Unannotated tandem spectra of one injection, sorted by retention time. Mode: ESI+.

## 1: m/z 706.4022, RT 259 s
"mass/charge","RA"
"88.1117","7"
"184.0715","1"
"391.2830","4"
"413.2760","6"
"428.2613","3"
"428.2934","5"
"648.4744","2"
"648.5060","6"
"706.4036","100"

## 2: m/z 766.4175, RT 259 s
"mass/charge","RA"
"749.4815","2"
"766.4164","100"

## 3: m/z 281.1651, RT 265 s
"mass/charge","RA"
"121.0268","4"
"122.0314","4"
"149.0218","49"
"150.0267","76"
"151.0284","100"
"205.0842","7"
"206.0879","6"
"207.0905","21"
"281.1675","25"

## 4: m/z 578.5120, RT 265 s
"mass/charge","RA"
"301.1435","5"
"391.3539","4"
"449.3674","5"
"525.4749","6"
"543.4806","25"
"561.4861","100"
"578.5059","36"

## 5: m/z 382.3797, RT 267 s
"mass/charge","RA"
"59.0649","20"
"102.1289","7"
"103.1264","8"
"104.0664","2"
"104.0752","5"
"207.0765","5"
"382.3759","100"

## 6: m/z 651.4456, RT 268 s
"mass/charge","RA"
"130.0265","3"
"184.0717","47"
"185.0753","11"
"198.0878","44"
"219.1769","20"
"220.0744","3"
"220.0984","4"
"221.0911","3"
"261.1136","8"
"416.2599","54"
"591.4242","6"
"634.3074","8"
"634.3519","6"
"634.4224","16"
"649.3759","5"
"651.4437","100"

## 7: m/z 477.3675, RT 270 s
"mass/charge","RA"
"59.0629","20"
"87.0958","2"
"215.1512","3"
"223.0536","5"
"271.1998","5"
"279.1107","6"
"279.1340","3"
"305.0353","5"
"335.1681","6"
"335.1799","5"
"361.0834","3"
"361.1027","17"
"376.2866","8"
"417.1671","33"
"417.2388","2"
"436.2911","4"
"436.3121","30"
"477.3719","100"

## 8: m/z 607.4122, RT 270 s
"mass/charge","RA"
"59.0619","3"
"495.1454","3"
"589.5091","1"
"607.4095","100"

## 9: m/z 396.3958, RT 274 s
"mass/charge","RA"
"59.0623","100"
"323.2983","10"
"360.3041","8"
"379.3505","11"
"396.3902","82"

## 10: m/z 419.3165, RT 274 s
"mass/charge","RA"
"57.0718","8"
"71.0868","13"
"85.1023","8"
"127.1475","13"
"147.1116","2"
"149.0226","60"
"161.1341","2"
"167.0333","11"
"215.1400","4"
"231.0071","2"
"273.2191","3"
"275.1665","21"
"293.1746","21"
"337.1809","4"
"362.1040","7"
"363.0978","12"
"402.3592","4"
"419.3190","100"

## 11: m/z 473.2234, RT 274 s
"mass/charge","RA"
"147.0202","12"
"147.1164","4"
"165.0303","4"
"210.9909","4"
"229.0020","5"
"305.0332","5"
"361.0963","13"
"417.1581","100"
"473.2208","50"

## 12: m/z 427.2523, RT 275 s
"mass/charge","RA"
"109.8473","2"
"164.9866","8"
"165.0927","1"
"178.9991","16"
"184.0738","2"
"247.0622","10"
"329.1354","2"
"427.2509","100"

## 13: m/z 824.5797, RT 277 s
"mass/charge","RA"
"184.0730","17"
"806.5717","96"
"824.5820","100"

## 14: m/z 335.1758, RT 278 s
"mass/charge","RA"
"57.0717","8"
"149.0212","10"
"159.0807","3"
"175.0297","5"
"183.1199","4"
"193.0395","9"
"215.1372","10"
"243.1652","8"
"256.9711","4"
"271.2034","16"
"279.1130","21"
"294.1017","9"
"335.1732","100"

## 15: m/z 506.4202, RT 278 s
"mass/charge","RA"
"88.1125","56"
"175.0166","4"
"265.0616","7"
"321.0317","23"
"377.0934","31"
"418.3879","4"
"433.1358","4"
"433.1651","17"
"471.3206","2"
"489.2146","46"
"489.2364","27"
"489.3109","16"
"489.3436","5"
"506.4230","100"

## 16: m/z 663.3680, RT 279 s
"mass/charge","RA"
"184.0760","67"
"185.0729","20"
"186.0741","12"
"271.2094","10"
"509.1936","94"
"603.4175","15"
"607.3956","7"
"621.2961","48"
"621.3187","70"
"622.2837","22"
"622.3383","100"
"663.3745","99"

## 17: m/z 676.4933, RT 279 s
"mass/charge","RA"
"184.0715","18"
"557.1734","3"
"616.1735","14"
"616.2075","2"
"659.3293","2"
"674.3464","3"
"676.4981","100"

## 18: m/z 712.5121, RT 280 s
"mass/charge","RA"
"88.1124","81"
"89.1164","42"
"90.1199","9"
"510.1917","33"
"621.3070","25"
"624.3434","62"
"644.3169","100"
"694.3643","39"
"712.5120","92"

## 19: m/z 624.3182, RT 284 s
"mass/charge","RA"
"223.0508","2"
"224.0562","2"
"225.0545","1"
"272.2076","2"
"280.1184","1"
"281.1241","1"
"336.1893","1"
"337.1831","2"
"338.1858","2"
"455.1314","3"
"456.1389","2"
"510.1772","1"
"510.1942","1"
"511.1921","10"
"512.1937","11"
"567.2551","5"
"568.2547","12"
"624.3195","100"

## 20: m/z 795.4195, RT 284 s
"mass/charge","RA"
"175.0396","6"
"175.1181","100"
"184.0720","4"
"554.2504","7"
"622.2921","3"
"735.2655","12"
"735.2938","7"
"795.4211","53"

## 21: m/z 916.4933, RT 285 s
"mass/charge","RA"
"509.1848","9"
"565.2463","13"
"621.3098","100"
"638.3438","28"

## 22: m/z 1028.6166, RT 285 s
"mass/charge","RA"
"509.1886","5"
"565.2509","6"
"621.3126","100"
"638.3356","45"
"1028.6208","15"

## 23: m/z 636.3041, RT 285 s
"mass/charge","RA"
"281.0999","4"
"297.1276","5"
"335.1900","4"
"337.1621","5"
"509.1826","13"
"565.2431","4"
"565.2617","13"
"619.2870","27"
"619.3140","16"
"621.3119","100"
"636.3107","8"

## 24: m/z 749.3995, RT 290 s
"mass/charge","RA"
"87.0585","9"
"129.1014","38"
"129.1387","1"
"184.0726","2"
"643.2920","13"
"696.2612","2"
"708.2565","2"
"749.4099","100"

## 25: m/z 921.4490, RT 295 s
"mass/charge","RA"
"301.1409","25"
"643.2893","100"
"921.4478","77"

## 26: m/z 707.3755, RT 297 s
"mass/charge","RA"
"59.0665","11"
"86.0752","10"
"87.0696","14"
"88.1139","10"
"184.0683","20"
"429.2302","100"
"429.2549","42"
"621.3120","32"
"621.3396","37"
"647.3015","38"
"651.3477","19"

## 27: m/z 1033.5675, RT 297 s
"mass/charge","RA"
"413.2679","43"
"643.2936","60"
"1033.5697","100"

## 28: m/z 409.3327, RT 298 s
"mass/charge","RA"
"59.0604","3"
"59.0674","5"
"71.0850","7"
"113.1277","4"
"149.0227","75"
"150.0276","64"
"167.0347","11"
"168.0402","12"
"179.1125","4"
"262.1602","25"
"279.1593","3"
"280.1646","46"
"392.2897","83"
"392.3134","4"
"409.3310","100"

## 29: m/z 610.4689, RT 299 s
"mass/charge","RA"
"165.0878","23"
"431.3910","100"
"593.4142","4"
"593.4432","15"

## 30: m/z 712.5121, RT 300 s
"mass/charge","RA"
"88.1135","4"
"184.0708","1"
"712.5126","100"

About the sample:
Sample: run type: pooled QC
Title: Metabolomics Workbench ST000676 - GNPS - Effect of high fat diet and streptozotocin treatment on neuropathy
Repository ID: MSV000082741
